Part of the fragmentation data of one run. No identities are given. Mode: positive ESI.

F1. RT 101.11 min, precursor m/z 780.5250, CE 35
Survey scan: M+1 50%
374.1356 : 375
471.5541 : 425
500.6752 : 378
519.3214 : 300
526.1497 : 323
529.4479 : 424
537.3170 : 380
583.5944 : 484
592.9329 : 350
616.6094 : 999
617.6419 : 315
659.2867 : 291
685.4158 : 320
710.8245 : 268
731.5529 : 268
735.4399 : 426
737.9002 : 817
763.5915 : 919

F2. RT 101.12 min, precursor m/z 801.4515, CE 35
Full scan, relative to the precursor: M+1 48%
332.8273 : 194
435.4877 : 121
491.5073 : 582
507.1932 : 767
520.4888 : 146
521.4329 : 124
522.4723 : 474
523.3915 : 300
551.5074 : 442
691.5103 : 177
713.5004 : 378
729.2856 : 132
740.8668 : 155
741.8962 : 223
755.0869 : 146
757.6561 : 139
782.6674 : 468
783.7771 : 999

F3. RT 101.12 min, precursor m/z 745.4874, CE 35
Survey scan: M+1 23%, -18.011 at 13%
389.2893 : 45
403.2283 : 66
557.7354 : 44
571.7615 : 56
583.6974 : 999
585.7928 : 55
625.6253 : 50
647.2328 : 43
659.2768 : 51
687.5074 : 56
709.5812 : 72
727.0413 : 138
727.7149 : 278

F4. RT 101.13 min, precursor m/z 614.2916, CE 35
284.1544 : 75
318.1609 : 95
463.2985 : 253
483.4123 : 89
525.5274 : 78
527.3574 : 77
553.5413 : 141
555.7061 : 89
567.7774 : 110
569.2711 : 259
570.2944 : 148
571.4067 : 801
572.4438 : 258
577.6128 : 101
585.4191 : 509
586.4719 : 87
595.5250 : 999
596.5666 : 352

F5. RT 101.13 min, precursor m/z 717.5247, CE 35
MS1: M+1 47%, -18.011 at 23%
221.0536 : 76
391.0877 : 84
405.0704 : 99
419.2186 : 89
441.3257 : 93
487.4670 : 74
532.9871 : 73
545.6166 : 191
575.2862 : 118
577.5601 : 78
631.5438 : 75
643.9876 : 145
657.2496 : 127
659.4071 : 76
672.7591 : 206
684.4621 : 97
699.6584 : 999
700.6108 : 96

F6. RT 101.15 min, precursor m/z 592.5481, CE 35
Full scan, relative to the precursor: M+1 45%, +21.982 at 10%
330.3401 : 96
574.6425 : 999
575.6561 : 78

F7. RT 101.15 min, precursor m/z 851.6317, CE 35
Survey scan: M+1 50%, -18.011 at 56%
240.1338 : 132
293.6976 : 119
335.2791 : 149
497.4000 : 122
503.4922 : 126
544.4548 : 269
625.3361 : 250
643.9943 : 121
651.5083 : 121
669.4646 : 126
717.6998 : 189
777.6998 : 216
781.4904 : 107
791.8184 : 343
795.3056 : 108
819.7796 : 180
833.1014 : 999
833.8873 : 372

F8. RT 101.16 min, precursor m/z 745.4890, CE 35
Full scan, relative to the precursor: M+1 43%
238.9579 : 55
271.3093 : 41
305.3481 : 44
343.3331 : 66
449.3477 : 41
467.4820 : 64
475.4299 : 132
519.5834 : 60
565.5938 : 102
581.5988 : 80
583.6161 : 999
595.2663 : 42
625.7551 : 57
671.6754 : 60
686.6940 : 54
726.1675 : 42
727.6583 : 245

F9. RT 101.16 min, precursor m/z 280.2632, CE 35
165.0552 : 50
189.1832 : 40
203.1351 : 45
221.2075 : 42
245.2649 : 569
263.2266 : 999

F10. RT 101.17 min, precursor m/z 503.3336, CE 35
281.1695 : 129
335.1194 : 116
341.0055 : 102
343.2307 : 126
351.1552 : 128
355.3902 : 127
361.2549 : 134
383.1866 : 103
403.3720 : 187
429.3639 : 195
443.3210 : 174
444.9629 : 94
447.2493 : 170
459.4591 : 101
467.5717 : 110
484.6932 : 420
485.4711 : 999
486.4164 : 109

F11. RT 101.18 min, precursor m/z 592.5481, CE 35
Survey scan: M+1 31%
330.3162 : 107
574.6395 : 999
575.6364 : 118

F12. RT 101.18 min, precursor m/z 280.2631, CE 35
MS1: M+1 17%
179.1982 : 45
245.2991 : 562
263.2223 : 999
265.1422 : 41

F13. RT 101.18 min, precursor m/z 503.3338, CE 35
237.0798 : 102
253.1653 : 146
281.1208 : 170
298.9539 : 121
317.3164 : 88
330.9707 : 88
335.1408 : 107
351.3378 : 146
389.1551 : 132
401.2445 : 84
403.2862 : 103
415.0478 : 107
417.3589 : 98
429.1242 : 118
443.7480 : 85
475.3187 : 103
484.7527 : 448
485.4854 : 999

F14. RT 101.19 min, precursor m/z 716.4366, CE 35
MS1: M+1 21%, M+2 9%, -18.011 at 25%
317.0984 : 143
358.4075 : 142
376.2943 : 506
438.4410 : 197
457.7163 : 251
475.3292 : 172
514.4562 : 183
545.2881 : 176
603.5564 : 199
658.3560 : 232
659.5043 : 232
660.6351 : 213
670.6797 : 183
671.5643 : 243
688.8899 : 191
697.8633 : 485
698.7960 : 999
701.3224 : 267

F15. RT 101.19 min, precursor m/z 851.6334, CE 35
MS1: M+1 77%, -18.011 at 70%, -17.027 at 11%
427.4229 : 167
541.3872 : 369
555.5710 : 145
569.4608 : 472
578.6343 : 163
603.7493 : 154
605.2853 : 172
649.4970 : 144
653.4478 : 148
655.2427 : 152
669.5748 : 176
675.6342 : 146
681.6404 : 173
716.5714 : 292
717.4499 : 232
805.7025 : 456
832.7661 : 413
833.6314 : 999

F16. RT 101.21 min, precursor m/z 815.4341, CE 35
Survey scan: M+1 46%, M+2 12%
347.2064 : 65
485.8417 : 41
507.2982 : 161
537.2877 : 192
564.6512 : 46
565.4307 : 85
717.5065 : 187
740.4187 : 69
746.5803 : 119
778.5899 : 69
779.5385 : 65
796.5914 : 87
797.5714 : 999

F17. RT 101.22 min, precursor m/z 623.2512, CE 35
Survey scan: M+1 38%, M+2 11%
545.3311 : 72
563.4159 : 212
593.4396 : 83
605.2841 : 999

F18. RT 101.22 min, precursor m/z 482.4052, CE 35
283.1749 : 999
464.6839 : 370
465.3743 : 589

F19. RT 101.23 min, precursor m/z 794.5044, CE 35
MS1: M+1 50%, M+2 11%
508.3060 : 323
584.7034 : 330
594.6207 : 565
602.7086 : 312
623.8740 : 511
632.5242 : 591
642.1494 : 301
653.5645 : 352
678.8415 : 462
689.5301 : 313
714.6795 : 285
736.3906 : 517
749.8548 : 543
751.4912 : 284
752.3282 : 284
753.7733 : 402
777.7908 : 994
778.7740 : 999

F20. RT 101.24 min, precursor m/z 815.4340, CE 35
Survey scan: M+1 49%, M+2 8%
469.3602 : 78
507.2612 : 136
534.8123 : 46
537.2627 : 142
565.4835 : 208
613.3740 : 55
679.5775 : 57
703.5516 : 75
717.4244 : 244
719.3342 : 61
745.5630 : 165
746.4494 : 57
757.0306 : 62
770.7719 : 54
779.2387 : 69
796.0349 : 43
797.1135 : 598
797.7462 : 999

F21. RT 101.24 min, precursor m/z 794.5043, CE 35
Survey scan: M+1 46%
385.8383 : 211
387.4437 : 300
447.6776 : 234
461.4767 : 219
527.4413 : 217
551.8238 : 331
557.5484 : 242
570.6500 : 210
585.6167 : 269
595.4860 : 279
613.5444 : 999
623.6642 : 288
626.0490 : 320
661.3901 : 223
721.1733 : 369
733.4315 : 320
777.6742 : 920
778.5899 : 244

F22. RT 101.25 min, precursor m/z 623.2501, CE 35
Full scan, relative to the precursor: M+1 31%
545.4035 : 66
563.4172 : 163
593.4020 : 71
605.3366 : 999

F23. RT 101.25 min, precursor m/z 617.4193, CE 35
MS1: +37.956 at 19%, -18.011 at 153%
221.2356 : 89
223.2489 : 63
359.2958 : 60
364.1848 : 117
377.3158 : 87
390.4510 : 73
391.2969 : 100
412.4328 : 100
416.2683 : 70
417.2905 : 81
524.6260 : 201
525.5529 : 277
545.3659 : 63
559.5417 : 72
580.6641 : 77
581.5763 : 212
598.4785 : 999
599.5078 : 772

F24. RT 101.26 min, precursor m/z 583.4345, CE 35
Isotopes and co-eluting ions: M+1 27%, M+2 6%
213.2528 : 47
309.3712 : 59
335.3386 : 63
353.3099 : 74
365.4348 : 49
393.4426 : 72
403.4866 : 52
407.4804 : 68
421.3977 : 49
473.4948 : 153
485.3725 : 51
490.8617 : 46
491.4880 : 498
509.3723 : 176
513.5422 : 47
527.5109 : 67
547.5451 : 122
565.4626 : 999

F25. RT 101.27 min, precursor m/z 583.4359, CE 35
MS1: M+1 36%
213.1933 : 54
307.2012 : 49
335.2948 : 53
367.4122 : 54
377.4051 : 57
381.3718 : 72
393.3925 : 51
407.3914 : 48
421.2855 : 51
463.4518 : 53
473.4510 : 200
491.4857 : 649
499.4892 : 49
509.5422 : 263
513.3374 : 58
527.4998 : 74
547.5449 : 93
565.4319 : 999

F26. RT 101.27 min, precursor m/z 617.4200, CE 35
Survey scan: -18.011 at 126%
207.0746 : 75
365.7300 : 59
417.2384 : 67
436.4818 : 69
524.3819 : 193
525.5942 : 167
528.6759 : 61
543.3588 : 89
544.8740 : 90
555.2366 : 72
558.7203 : 107
559.5999 : 99
570.0648 : 82
572.6354 : 61
580.4414 : 109
581.3841 : 106
598.5052 : 999
599.4603 : 494

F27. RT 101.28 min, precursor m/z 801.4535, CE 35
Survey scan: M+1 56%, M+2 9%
331.3694 : 84
491.2732 : 219
492.3548 : 102
493.5517 : 125
507.3069 : 266
508.2938 : 44
551.4026 : 167
702.4036 : 79
703.5640 : 69
743.9065 : 49
783.6076 : 999
784.7581 : 163

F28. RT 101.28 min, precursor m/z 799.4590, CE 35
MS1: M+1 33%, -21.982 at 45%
331.2402 : 83
491.3535 : 475
519.5157 : 43
521.4513 : 98
531.4464 : 53
549.3877 : 143
701.5213 : 91
781.5493 : 999

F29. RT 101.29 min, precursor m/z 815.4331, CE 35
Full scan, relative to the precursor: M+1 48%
507.3870 : 131
508.2870 : 56
537.3068 : 57
565.4167 : 178
566.4651 : 43
703.3297 : 41
717.4745 : 132
718.4346 : 40
745.6176 : 117
746.5787 : 83
757.6856 : 63
797.4625 : 999
798.4488 : 382

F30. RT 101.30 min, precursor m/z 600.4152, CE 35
209.1630 : 149
221.1192 : 281
261.1548 : 136
299.2215 : 199
365.3576 : 149
373.3169 : 131
377.3365 : 158
391.3956 : 126
419.4073 : 139
431.3889 : 229
441.4760 : 98
507.4083 : 423
508.5217 : 109
541.4273 : 120
563.5814 : 149
564.5569 : 119
581.4308 : 999
582.4992 : 543

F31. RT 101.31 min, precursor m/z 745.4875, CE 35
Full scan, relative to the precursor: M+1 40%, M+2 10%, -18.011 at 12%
335.2658 : 44
405.4399 : 46
525.3243 : 44
574.0933 : 46
581.6078 : 70
582.5471 : 125
583.5240 : 285
584.5681 : 999
685.5228 : 47
686.4576 : 44
710.4090 : 66
728.1746 : 78
728.9847 : 61

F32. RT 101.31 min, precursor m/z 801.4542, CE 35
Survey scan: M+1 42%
332.3743 : 52
491.3625 : 118
493.3832 : 275
507.2693 : 338
508.3268 : 80
522.8033 : 42
549.4053 : 80
550.3852 : 50
551.3904 : 276
727.7322 : 45
731.1949 : 48
743.7387 : 42
745.6080 : 64
783.6482 : 999
784.4408 : 182
785.0853 : 68

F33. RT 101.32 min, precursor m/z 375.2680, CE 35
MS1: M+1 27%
157.1745 : 195
173.1280 : 159
187.1617 : 332
209.1413 : 179
223.1455 : 331
235.0888 : 280
249.2557 : 336
251.1974 : 162
253.2060 : 827
255.2247 : 185
259.2196 : 157
265.1092 : 427
267.2361 : 181
305.3197 : 228
312.2094 : 192
319.2443 : 533
356.3419 : 974
357.3131 : 999

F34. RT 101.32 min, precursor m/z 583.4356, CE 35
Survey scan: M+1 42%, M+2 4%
293.3343 : 56
325.3458 : 57
327.3879 : 57
335.2763 : 77
367.3670 : 94
391.3004 : 60
393.4358 : 69
473.6547 : 211
485.3841 : 93
491.4518 : 691
492.4717 : 301
509.4450 : 342
510.4537 : 166
527.6925 : 69
529.6030 : 62
547.5016 : 156
565.5191 : 999
566.5080 : 546

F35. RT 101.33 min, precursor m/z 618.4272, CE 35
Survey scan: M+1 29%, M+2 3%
209.1649 : 70
221.0737 : 237
225.2119 : 112
287.1340 : 84
299.3229 : 86
311.1966 : 85
325.3452 : 136
352.2502 : 898
365.3297 : 92
391.4052 : 107
472.3748 : 259
525.4506 : 999
526.5565 : 279
538.4227 : 968
581.4453 : 118
582.4585 : 82
599.5015 : 420
600.4579 : 521

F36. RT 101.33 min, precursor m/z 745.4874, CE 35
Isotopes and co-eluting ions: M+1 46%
528.6843 : 83
582.8217 : 61
583.6902 : 362
584.6525 : 999
596.5454 : 67
710.4702 : 70
727.4113 : 56
728.7173 : 162

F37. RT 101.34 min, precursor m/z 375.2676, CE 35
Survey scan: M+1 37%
120.9513 : 394
144.8997 : 227
157.1327 : 348
187.2028 : 386
209.2395 : 224
221.0149 : 242
223.0959 : 290
261.0876 : 204
263.0900 : 216
265.2144 : 214
277.2455 : 235
279.1992 : 197
291.2204 : 195
312.3287 : 471
317.0719 : 272
331.3004 : 351
347.3430 : 343
356.3998 : 999

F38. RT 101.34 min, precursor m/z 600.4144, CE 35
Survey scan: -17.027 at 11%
221.1710 : 504
233.1106 : 114
247.1154 : 142
287.2748 : 155
299.2747 : 201
365.3774 : 141
377.3117 : 309
387.3906 : 110
391.3114 : 197
419.3087 : 117
431.4318 : 284
507.3648 : 420
508.4582 : 164
541.4292 : 120
563.4499 : 150
564.5713 : 141
581.5148 : 999
582.5110 : 628

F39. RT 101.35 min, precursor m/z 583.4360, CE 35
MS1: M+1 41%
309.3405 : 65
337.0738 : 57
339.3502 : 107
353.3189 : 57
379.4105 : 60
393.4103 : 122
409.3511 : 62
473.3848 : 271
474.5596 : 86
491.4637 : 747
492.4743 : 318
499.5651 : 67
509.4594 : 323
510.4659 : 118
513.3586 : 88
547.5560 : 111
565.5117 : 999
566.4819 : 545

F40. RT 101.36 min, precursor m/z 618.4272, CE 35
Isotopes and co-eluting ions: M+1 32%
207.2161 : 69
221.0946 : 264
225.0954 : 96
233.2864 : 80
299.2275 : 104
325.3004 : 93
352.3459 : 954
365.2508 : 74
389.3551 : 133
391.4149 : 132
472.2992 : 260
525.4360 : 905
526.5402 : 320
538.3979 : 999
581.4617 : 92
582.5267 : 109
599.5025 : 559
600.4167 : 560

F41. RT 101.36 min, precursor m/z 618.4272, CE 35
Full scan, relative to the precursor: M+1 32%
221.1032 : 124
299.1904 : 67
311.3030 : 89
325.2285 : 141
352.2776 : 710
353.3677 : 76
365.4514 : 87
378.3627 : 50
391.3892 : 75
472.3749 : 271
481.3669 : 63
525.4744 : 78
526.4291 : 228
538.3921 : 999
539.5004 : 67
582.4356 : 91
600.4146 : 447
601.5204 : 130

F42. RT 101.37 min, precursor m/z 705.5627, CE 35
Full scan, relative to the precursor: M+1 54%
247.1579 : 251
374.6566 : 237
375.3537 : 170
463.2432 : 331
507.6180 : 453
532.2065 : 164
550.4816 : 171
555.2416 : 198
575.4435 : 173
617.6441 : 374
619.5716 : 365
645.5389 : 999
647.3490 : 302
649.1445 : 267
656.3545 : 303
661.7733 : 383
686.9421 : 351
687.7586 : 298

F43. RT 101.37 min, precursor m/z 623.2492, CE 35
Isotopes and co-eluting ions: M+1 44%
545.3477 : 52
563.3493 : 66
605.3533 : 999
606.3571 : 352

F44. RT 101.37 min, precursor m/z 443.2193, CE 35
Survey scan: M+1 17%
191.0813 : 89
247.1905 : 114
261.1381 : 751
295.2096 : 89
315.2434 : 92
327.2534 : 205
331.0351 : 82
349.4175 : 104
354.8842 : 82
367.4112 : 89
383.4702 : 84
393.3684 : 85
397.2617 : 188
406.8370 : 129
424.5058 : 649
425.4515 : 999
429.3173 : 134
443.2155 : 97

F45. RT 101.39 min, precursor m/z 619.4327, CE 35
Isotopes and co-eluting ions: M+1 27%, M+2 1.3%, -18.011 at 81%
221.1175 : 110
225.1496 : 66
299.2931 : 77
311.2363 : 95
352.2817 : 776
353.3810 : 115
365.3271 : 82
389.4150 : 56
391.1965 : 79
472.3379 : 268
481.3871 : 63
525.4678 : 88
526.4407 : 228
538.4334 : 999
539.4935 : 118
582.5115 : 92
600.3813 : 437
601.5522 : 139

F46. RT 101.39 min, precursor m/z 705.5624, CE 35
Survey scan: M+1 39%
377.0287 : 96
435.4945 : 106
495.9927 : 120
535.8685 : 96
547.1100 : 154
585.5294 : 131
606.4732 : 95
617.9438 : 119
623.2731 : 133
646.4434 : 174
647.1556 : 110
659.4542 : 213
660.6028 : 189
661.5204 : 174
675.4302 : 231
685.9001 : 107
687.5819 : 999
701.4531 : 143

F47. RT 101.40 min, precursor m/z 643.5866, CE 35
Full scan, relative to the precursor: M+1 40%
243.2419 : 145
274.1610 : 167
283.3467 : 207
331.2993 : 192
371.1829 : 189
372.3263 : 336
373.4581 : 160
390.2960 : 191
404.1887 : 204
433.2443 : 143
471.7288 : 222
485.4718 : 128
517.4046 : 138
585.4695 : 129
599.5161 : 358
614.6231 : 422
624.6896 : 999
625.6805 : 649

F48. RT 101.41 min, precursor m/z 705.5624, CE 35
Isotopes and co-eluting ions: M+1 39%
264.1499 : 104
295.1441 : 85
341.3427 : 65
426.4743 : 94
436.6838 : 90
455.2856 : 167
482.2161 : 210
487.3510 : 83
529.7781 : 87
572.3456 : 67
606.4348 : 83
630.6893 : 87
632.6148 : 77
643.5378 : 69
647.3332 : 222
688.4805 : 999
690.7371 : 120
703.3143 : 100

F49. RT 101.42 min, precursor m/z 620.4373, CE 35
221.1176 : 119
352.2546 : 520
353.2759 : 997
354.3325 : 124
366.2798 : 107
379.3384 : 116
390.3798 : 110
392.2883 : 131
393.3153 : 97
473.3964 : 113
526.7872 : 144
527.4876 : 225
539.4419 : 465
561.4135 : 320
583.4353 : 110
601.4688 : 999
602.5526 : 216
604.5732 : 120

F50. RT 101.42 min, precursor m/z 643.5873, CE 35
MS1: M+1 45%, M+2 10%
309.3386 : 137
348.4072 : 127
371.3098 : 123
375.3350 : 121
388.7753 : 160
415.3381 : 215
515.3302 : 151
531.3095 : 93
550.4753 : 97
557.0201 : 175
585.2336 : 237
596.5909 : 197
598.5289 : 113
607.3624 : 185
614.6380 : 143
624.5627 : 999
625.4780 : 985
626.7190 : 120

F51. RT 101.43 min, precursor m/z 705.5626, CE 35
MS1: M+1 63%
232.1156 : 228
310.9186 : 376
454.2594 : 151
490.2941 : 243
520.6320 : 154
545.9688 : 388
566.3792 : 154
568.5012 : 154
605.8080 : 214
606.5733 : 228
647.5373 : 521
659.3788 : 248
661.7364 : 232
663.5164 : 180
679.7755 : 154
687.5861 : 852
688.6401 : 999
689.4748 : 378

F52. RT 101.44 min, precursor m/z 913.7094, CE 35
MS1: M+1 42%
375.2340 : 61
393.2449 : 66
527.3674 : 82
528.3989 : 53
533.3748 : 278
547.2789 : 58
565.5160 : 285
583.4935 : 386
612.9481 : 69
705.2611 : 91
767.4794 : 59
803.7384 : 294
821.6494 : 478
822.7719 : 172
857.7525 : 54
877.6243 : 84
895.7089 : 999
896.7209 : 236

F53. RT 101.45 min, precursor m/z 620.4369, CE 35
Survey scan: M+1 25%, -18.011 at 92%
221.1691 : 121
311.9981 : 105
352.3054 : 677
353.2708 : 833
365.4124 : 114
379.2783 : 153
390.3362 : 272
392.3198 : 168
473.4732 : 157
527.5606 : 183
539.4268 : 451
540.4328 : 135
561.3763 : 627
583.6935 : 203
584.4490 : 119
601.5091 : 999
602.5187 : 437
604.5804 : 148

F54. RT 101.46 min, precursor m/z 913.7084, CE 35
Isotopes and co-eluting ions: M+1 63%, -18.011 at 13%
347.6515 : 111
363.1932 : 84
473.5305 : 111
533.4022 : 101
583.4737 : 147
599.6882 : 93
651.4627 : 76
702.8495 : 97
704.3928 : 96
749.4612 : 86
755.6021 : 86
801.5340 : 78
821.7358 : 287
850.7054 : 81
857.5346 : 96
877.2748 : 132
894.8906 : 423
895.7801 : 999

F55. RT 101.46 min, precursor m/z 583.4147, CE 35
283.3019 : 71
311.2760 : 73
325.2302 : 75
353.3104 : 82
375.4143 : 79
391.3374 : 104
403.3226 : 75
407.3973 : 71
423.3332 : 74
473.5114 : 205
489.9767 : 65
491.4794 : 616
509.4455 : 218
513.5696 : 68
527.5275 : 67
547.5617 : 114
564.6655 : 321
565.5323 : 999

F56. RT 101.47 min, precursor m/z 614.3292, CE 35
463.3616 : 40
522.1371 : 62
553.3681 : 64
563.4720 : 134
571.6722 : 40
595.4626 : 999
596.5110 : 209

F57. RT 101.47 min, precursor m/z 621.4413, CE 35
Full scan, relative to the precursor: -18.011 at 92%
221.0808 : 86
225.1451 : 60
352.3186 : 106
353.3090 : 336
354.3335 : 187
393.3403 : 65
533.3763 : 111
539.6750 : 148
540.5623 : 145
561.2845 : 999
562.3261 : 293
584.4570 : 83
589.0852 : 73
592.3099 : 87
593.4557 : 236
602.5181 : 598
603.6154 : 321
605.3520 : 87

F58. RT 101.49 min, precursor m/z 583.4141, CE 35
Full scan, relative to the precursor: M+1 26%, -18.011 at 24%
185.1646 : 81
221.1932 : 120
233.2045 : 66
263.2703 : 71
283.2541 : 74
375.2690 : 94
377.3701 : 82
393.3973 : 95
403.4353 : 67
467.4873 : 73
473.5433 : 106
490.5833 : 100
491.5176 : 551
509.4494 : 167
527.4052 : 134
547.5247 : 169
564.6664 : 356
565.5350 : 999

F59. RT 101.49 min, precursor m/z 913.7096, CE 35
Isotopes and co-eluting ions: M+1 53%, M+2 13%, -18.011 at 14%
547.2447 : 116
565.5981 : 105
581.2912 : 141
583.7048 : 106
605.2401 : 193
613.6829 : 103
627.3876 : 148
629.7174 : 94
695.8145 : 90
703.5912 : 92
749.6464 : 130
821.7812 : 160
825.3533 : 140
839.7709 : 183
877.7209 : 135
883.6384 : 95
894.6625 : 253
895.7654 : 999

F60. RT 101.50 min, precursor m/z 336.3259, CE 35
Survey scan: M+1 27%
198.2527 : 41
226.2326 : 46
252.2520 : 41
254.2814 : 44
301.2724 : 466
319.2672 : 999

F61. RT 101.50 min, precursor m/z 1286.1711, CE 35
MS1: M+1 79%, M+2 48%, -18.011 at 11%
400.8960 : 676
493.2557 : 77
939.6938 : 377
991.8733 : 375
1012.4840 : 341
1014.0848 : 159
1018.0543 : 231
1024.9392 : 149
1033.2856 : 220
1067.6348 : 120
1078.0184 : 999
1133.6642 : 318
1166.3975 : 848
1197.3324 : 331
1224.4794 : 346
1227.2627 : 630
1250.0259 : 128
1258.9641 : 128

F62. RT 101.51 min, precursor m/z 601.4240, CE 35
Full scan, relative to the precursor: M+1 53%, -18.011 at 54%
195.1835 : 67
209.0853 : 71
221.1956 : 241
237.1466 : 81
255.1264 : 93
285.1650 : 72
301.3314 : 79
365.2399 : 85
391.2789 : 70
393.3776 : 99
411.0654 : 65
491.5209 : 163
508.3484 : 134
509.4565 : 308
564.4934 : 173
565.4634 : 150
582.4856 : 521
583.4709 : 999

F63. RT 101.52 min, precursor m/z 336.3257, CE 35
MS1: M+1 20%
240.1948 : 44
254.2425 : 43
319.2678 : 999

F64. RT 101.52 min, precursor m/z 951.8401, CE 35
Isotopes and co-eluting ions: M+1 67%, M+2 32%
431.0210 : 226
447.4057 : 72
449.2430 : 137
657.5089 : 110
673.4372 : 340
681.5632 : 196
682.3099 : 93
697.7273 : 115
698.9547 : 82
701.4273 : 82
755.6383 : 73
762.5977 : 59
887.6135 : 78
891.5884 : 166
897.7238 : 63
933.2825 : 368
935.0815 : 255
936.0159 : 999

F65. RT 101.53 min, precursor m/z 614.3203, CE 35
463.3239 : 56
471.4554 : 45
522.2225 : 65
535.5463 : 56
539.3785 : 43
553.4369 : 121
563.3203 : 130
568.9316 : 56
569.7361 : 62
571.5510 : 51
581.6340 : 54
585.5349 : 68
595.4067 : 999
596.5222 : 307

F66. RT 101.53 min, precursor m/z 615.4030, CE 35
185.2108 : 95
227.1745 : 78
346.9675 : 62
371.1654 : 63
415.2371 : 410
433.0815 : 76
462.2714 : 73
480.5035 : 64
502.6602 : 58
536.0664 : 77
554.3788 : 72
557.4623 : 122
568.4995 : 62
569.6765 : 99
587.5990 : 102
596.5085 : 999
597.5106 : 423
598.5302 : 92

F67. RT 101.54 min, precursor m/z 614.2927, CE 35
277.2436 : 53
307.3737 : 119
429.2088 : 57
437.4688 : 55
463.3615 : 140
529.7661 : 55
539.7844 : 72
540.4895 : 54
553.3679 : 194
555.5328 : 79
563.4547 : 179
564.5093 : 56
568.4806 : 80
571.0923 : 102
577.4267 : 91
585.5438 : 70
595.4379 : 999
596.4133 : 213

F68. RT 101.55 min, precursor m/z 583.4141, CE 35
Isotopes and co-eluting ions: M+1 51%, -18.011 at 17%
209.1690 : 64
221.1960 : 135
283.2903 : 59
359.3645 : 67
371.1940 : 100
377.3582 : 80
411.4451 : 63
415.4522 : 93
425.4867 : 98
473.2036 : 78
491.5546 : 335
492.4846 : 74
509.3649 : 151
527.5065 : 117
547.4985 : 87
555.5917 : 59
565.5172 : 999
566.4713 : 255

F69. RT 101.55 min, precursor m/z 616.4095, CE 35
233.2690 : 103
287.2684 : 85
307.1289 : 114
312.3181 : 80
325.2678 : 81
353.4091 : 80
371.1895 : 88
407.3242 : 97
459.4595 : 79
505.4732 : 80
523.4872 : 382
531.4633 : 76
541.5674 : 214
557.3911 : 221
579.5440 : 131
587.4904 : 104
597.5136 : 999
598.6059 : 300

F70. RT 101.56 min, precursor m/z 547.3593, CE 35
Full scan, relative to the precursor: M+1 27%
173.0632 : 52
296.3400 : 999
375.2488 : 82
391.3480 : 91
407.3510 : 114
412.3456 : 78
433.0647 : 153
469.4662 : 51
474.4060 : 51
475.8197 : 61
491.1949 : 213
501.3859 : 246
503.2201 : 94
504.3669 : 133
528.4941 : 285
529.4248 : 676
530.1111 : 95
531.3054 : 137

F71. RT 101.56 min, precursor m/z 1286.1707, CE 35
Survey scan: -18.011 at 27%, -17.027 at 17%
469.3513 : 217
624.3749 : 239
865.5867 : 171
872.3340 : 223
952.8448 : 245
1005.9680 : 163
1022.5480 : 347
1030.2052 : 216
1032.2639 : 164
1033.8409 : 250
1053.0543 : 194
1160.7609 : 383
1221.7600 : 334
1222.7739 : 297
1227.0708 : 999
1250.0593 : 240
1256.7130 : 340
1269.2175 : 623

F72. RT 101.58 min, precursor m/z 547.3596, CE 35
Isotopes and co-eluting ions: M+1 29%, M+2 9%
183.1294 : 124
211.1360 : 184
283.1855 : 196
339.2925 : 115
393.4620 : 124
395.2839 : 127
399.3716 : 131
432.5035 : 119
445.2883 : 122
459.4188 : 137
463.2308 : 158
485.4835 : 137
487.3505 : 147
500.4984 : 177
518.5560 : 184
528.5651 : 999
529.5241 : 953
530.8526 : 154

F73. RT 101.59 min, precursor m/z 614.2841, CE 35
307.2928 : 106
318.9543 : 91
357.3642 : 92
417.3718 : 83
423.4971 : 130
442.9921 : 96
463.3860 : 145
487.8768 : 112
521.5740 : 170
553.5461 : 91
564.4269 : 84
567.5359 : 145
571.4411 : 146
577.7880 : 120
582.5035 : 89
585.6490 : 115
595.4598 : 999
596.4796 : 229

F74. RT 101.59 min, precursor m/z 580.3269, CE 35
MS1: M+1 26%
315.2603 : 114
323.1869 : 125
377.1038 : 129
391.4464 : 116
451.3051 : 150
467.1785 : 116
487.5498 : 402
505.3301 : 110
507.6146 : 195
521.6557 : 196
523.5369 : 317
524.5173 : 132
533.4296 : 200
535.4638 : 99
543.6464 : 128
552.3286 : 157
561.4454 : 999
562.5754 : 241

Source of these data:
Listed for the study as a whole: Petroselinum crispum, blank sample
MS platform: LTQ-FT (Thermo Fisher Scientific)
This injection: cultivar: Paramount; tissue: shoot; treatment: cultivation shelf grown; organism: Petroselinum crispum
Title: LC-MS analysis of parsley
Repository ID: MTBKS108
